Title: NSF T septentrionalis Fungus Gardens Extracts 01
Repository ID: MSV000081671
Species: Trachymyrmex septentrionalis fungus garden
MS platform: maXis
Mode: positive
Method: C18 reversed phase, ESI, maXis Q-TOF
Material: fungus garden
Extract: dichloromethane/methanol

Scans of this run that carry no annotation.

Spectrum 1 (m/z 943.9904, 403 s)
225.1743 ... 0.105, 296.3048 ... 0.085, 303.1356 ... 0.085, 355.2221 ... 0.070, 421.1666 ... 0.082, 453.3429 ... 0.071, 471.3492 ... 1.000, 471.4424 ... 0.102,
472.3525 ... 0.256, 473.1933 ... 0.117, 473.3476 ... 0.077, 517.3600 ... 0.073, 527.2726 ... 0.081, 604.1279 ... 0.072, 643.3762 ... 0.079, 682.6314 ... 0.101,
727.3115 ... 0.077, 943.9885 ... 0.221

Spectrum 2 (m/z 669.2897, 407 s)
210.1282 ... 0.062, 216.0763 ... 0.059, 256.1305 ... 0.064, 264.1924 ... 0.075, 323.2298 ... 0.072, 394.2689 ... 0.054, 402.2283 ... 0.056, 420.2541 ... 0.076,
456.2762 ... 0.054, 464.4042 ... 0.055, 567.2507 ... 0.098, 584.2309 ... 0.064, 595.2418 ... 0.112, 609.2664 ... 0.066, 610.2795 ... 0.052, 621.2239 ... 0.060,
667.4255 ... 0.107, 669.2904 ... 1.000

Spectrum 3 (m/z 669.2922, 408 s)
236.1973 ... 0.068, 255.1796 ... 0.070, 275.1165 ... 0.069, 303.0387 ... 0.100, 307.0881 ... 0.069, 322.2604 ... 0.092, 402.2509 ... 0.079, 420.2493 ... 0.124,
447.2548 ... 0.073, 518.2346 ... 0.080, 522.4107 ... 0.077, 543.8834 ... 0.068, 552.3588 ... 0.068, 567.2546 ... 0.081, 595.2581 ... 0.230, 639.2369 ... 0.079,
667.3729 ... 0.068, 669.2911 ... 1.000

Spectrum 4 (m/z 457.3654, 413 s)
197.1267 ... 0.093, 217.1933 ... 0.087, 231.1813 ... 0.225, 232.1774 ... 0.106, 251.2071 ... 0.099, 254.1043 ... 0.086, 256.1790 ... 0.101, 271.1920 ... 0.194,
299.2014 ... 0.096, 320.1008 ... 0.092, 351.2201 ... 0.103, 367.2556 ... 0.089, 376.2846 ... 0.150, 378.2657 ... 0.085, 389.1547 ... 0.093, 439.3557 ... 0.177,
455.3090 ... 0.101, 457.3714 ... 1.000

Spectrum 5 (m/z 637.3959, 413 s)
179.0736 ... 0.221, 219.1089 ... 0.099, 337.4087 ... 0.084, 349.2496 ... 0.112, 410.2943 ... 0.086, 429.3305 ... 1.000, 430.3420 ... 0.174, 439.7469 ... 0.098,
457.3348 ... 0.165, 458.3570 ... 0.114, 473.0674 ... 0.086, 482.3708 ... 0.099, 517.4106 ... 0.099, 527.2983 ... 0.098, 561.2087 ... 0.100, 575.8239 ... 0.119,
580.2908 ... 0.106, 635.3625 ... 0.122

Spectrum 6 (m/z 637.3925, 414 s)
179.0683 ... 0.938, 221.1517 ... 0.120, 273.1819 ... 0.210, 326.2656 ... 0.132, 379.7184 ... 0.137, 429.3344 ... 1.000, 430.3410 ... 0.428, 431.3544 ... 0.142,
460.2860 ... 0.132, 466.6989 ... 0.137, 487.1736 ... 0.131, 491.1861 ... 0.133, 529.4120 ... 0.130, 551.0994 ... 0.130, 562.2798 ... 0.122, 580.2225 ... 0.238,
591.2635 ... 0.124, 635.3336 ... 0.161

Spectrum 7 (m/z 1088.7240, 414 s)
421.2692 ... 0.076, 439.3059 ... 0.085, 518.1450 ... 0.090, 520.7454 ... 0.109, 559.3628 ... 0.104, 582.0535 ... 0.105, 631.2216 ... 0.078, 654.7475 ... 0.099,
666.6399 ... 1.000, 667.6417 ... 0.323, 668.6423 ... 0.166, 671.1967 ... 0.082, 693.3757 ... 0.081, 723.2419 ... 0.083, 741.3625 ... 0.095, 756.6781 ... 0.081,
830.4615 ... 0.139, 865.3669 ... 0.094

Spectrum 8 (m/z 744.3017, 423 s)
460.2258 ... 0.317, 461.2325 ... 0.068, 492.2530 ... 0.383, 493.2561 ... 0.147, 505.2245 ... 0.206, 506.2163 ... 0.050, 519.2364 ... 0.076, 520.2473 ... 1.000,
521.2496 ... 0.332, 522.2515 ... 0.064, 531.2393 ... 0.122, 532.2416 ... 0.056, 533.2448 ... 0.045, 559.2348 ... 0.166, 591.2589 ... 0.449, 592.2619 ... 0.360,
593.2685 ... 0.115, 744.3002 ... 0.228

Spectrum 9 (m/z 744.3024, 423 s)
460.2227 ... 0.239, 461.2282 ... 0.122, 492.2545 ... 0.333, 493.2491 ... 0.086, 505.2221 ... 0.174, 506.2227 ... 0.045, 519.2397 ... 0.141, 520.2455 ... 1.000,
521.2478 ... 0.385, 522.2592 ... 0.042, 531.2365 ... 0.121, 532.2382 ... 0.063, 559.2317 ... 0.145, 560.2353 ... 0.066, 591.2589 ... 0.472, 592.2664 ... 0.419,
593.2716 ... 0.152, 744.3016 ... 0.274

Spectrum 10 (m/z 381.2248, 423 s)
170.9889 ... 0.149, 193.1230 ... 0.116, 227.0260 ... 0.214, 249.1452 ... 0.114, 279.1156 ... 0.135, 285.1961 ... 0.111, 297.1765 ... 0.086, 298.1771 ... 0.085,
300.1296 ... 0.047, 310.2381 ... 0.155, 317.1376 ... 0.069, 333.3271 ... 0.119, 339.2148 ... 0.095, 349.3186 ... 0.093, 379.2374 ... 0.105, 381.2196 ... 1.000

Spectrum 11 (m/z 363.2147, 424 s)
174.9911 ... 0.073, 196.0945 ... 0.213, 201.0863 ... 0.181, 227.0546 ... 0.175, 228.1181 ... 0.218, 255.2154 ... 0.096, 275.0430 ... 0.141, 283.1206 ... 0.179,
293.0659 ... 0.160, 321.2048 ... 0.360, 327.2188 ... 0.055, 337.1518 ... 0.139, 345.1971 ... 0.096, 353.1881 ... 0.145, 363.2097 ... 1.000

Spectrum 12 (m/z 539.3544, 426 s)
198.1201 ... 0.149, 242.2775 ... 0.137, 252.1016 ... 0.122, 283.0187 ... 0.125, 303.2005 ... 0.127, 337.2608 ... 0.197, 365.1710 ... 0.121, 444.1328 ... 0.122,
449.3130 ... 0.124, 460.5053 ... 0.134, 462.1884 ... 0.127, 481.3693 ... 0.125, 499.7050 ... 0.134, 503.3469 ... 0.151, 525.9388 ... 0.179, 536.2893 ... 0.124,
537.3336 ... 0.584, 539.3485 ... 1.000
